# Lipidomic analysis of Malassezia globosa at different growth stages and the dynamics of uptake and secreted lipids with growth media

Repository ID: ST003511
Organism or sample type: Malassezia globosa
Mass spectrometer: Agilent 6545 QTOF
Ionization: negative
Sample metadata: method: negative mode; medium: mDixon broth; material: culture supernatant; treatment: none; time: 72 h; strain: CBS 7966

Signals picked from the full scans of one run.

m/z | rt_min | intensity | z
202.019 | 29.55 | 1.2e3 | -
157.871 | 29.57 | 1.2e3 | -
160.008 | 29.59 | 1.1e3 | -
206.013 | 29.60 | 1.0e3 | -
172.831 | 29.62 | 2.1e3 | -
163.908 | 29.68 | 1.1e3 | -
177.017 | 29.70 | 2.1e3 | -
171.831 | 29.70 | 2.0e3 | -
223.020 | 29.70 | 1.1e3 | -
165.906 | 29.70 | 9.4e2 | -
284.269 | 29.71 | 1.0e3 | -
104.997 | 29.76 | 1.5e3 | -
161.004 | 29.76 | 1.4e3 | -
119.025 | 29.80 | 1.2e3 | -
155.011 | 29.83 | 1.7e3 | -
127.897 | 29.83 | 1.1e3 | -
203.017 | 29.85 | 1.3e3 | -
207.010 | 29.90 | 1.3e3 | -
222.023 | 29.92 | 1.4e3 | -
107.025 | 29.95 | 1.6e3 | -
166.908 | 29.95 | 9.4e2 | -
181.010 | 29.97 | 1.0e3 | -
107.013 | 30.00 | 9.7e2 | -
146.963 | 30.01 | 1.6e3 | -
152.019 | 30.01 | 1.0e3 | -
132.021 | 30.06 | 1.1e3 | -
132.879 | 30.06 | 9.2e2 | -
134.877 | 30.07 | 9.3e2 | -
149.005 | 30.08 | 1.0e3 | -
339.329 | 30.09 | 1.0e3 | -
104.997 | 30.11 | 1.4e3 | -
223.020 | 30.12 | 1.2e3 | -
284.269 | 30.18 | 1.0e3 | -
107.025 | 30.19 | 1.6e3 | -
255.233 | 30.19 | 1.0e3 | -
222.024 | 30.22 | 1.4e3 | -
174.956 | 30.22 | 1.2e3 | -
163.908 | 30.22 | 9.4e2 | -
157.872 | 30.30 | 1.2e3 | -
160.008 | 30.33 | 1.1e3 | -
138.860 | 30.33 | 1.0e3 | -
157.016 | 30.35 | 1.1e3 | -
114.937 | 30.36 | 1.1e3 | -
155.012 | 30.36 | 9.4e2 | -
206.014 | 30.39 | 9.5e2 | -
175.024 | 30.42 | 1.1e3 | -
130.017 | 30.46 | 1.7e3 | -
135.005 | 30.47 | 2.1e3 | -
174.828 | 30.51 | 1.2e3 | -
171.831 | 30.53 | 1.9e3 | -
220.027 | 30.54 | 1.4e3 | -
153.016 | 30.54 | 1.1e3 | -
175.023 | 30.58 | 1.2e3 | -
116.026 | 30.61 | 1.3e3 | -
104.997 | 30.61 | 1.3e3 | -
206.014 | 30.61 | 9.6e2 | -
119.025 | 30.62 | 1.0e3 | -
166.908 | 30.64 | 9.3e2 | -
130.017 | 30.68 | 1.7e3 | -
204.017 | 30.73 | 1.6e3 | -
149.004 | 30.74 | 1.0e3 | -
134.036 | 30.74 | 9.5e2 | -
104.997 | 30.76 | 1.1e3 | -
134.877 | 30.76 | 9.7e2 | -
203.018 | 30.83 | 1.1e3 | -
146.965 | 30.84 | 1.6e3 | -
153.015 | 30.84 | 1.5e3 | -
118.005 | 30.91 | 9.5e2 | -
107.025 | 30.92 | 1.8e3 | -
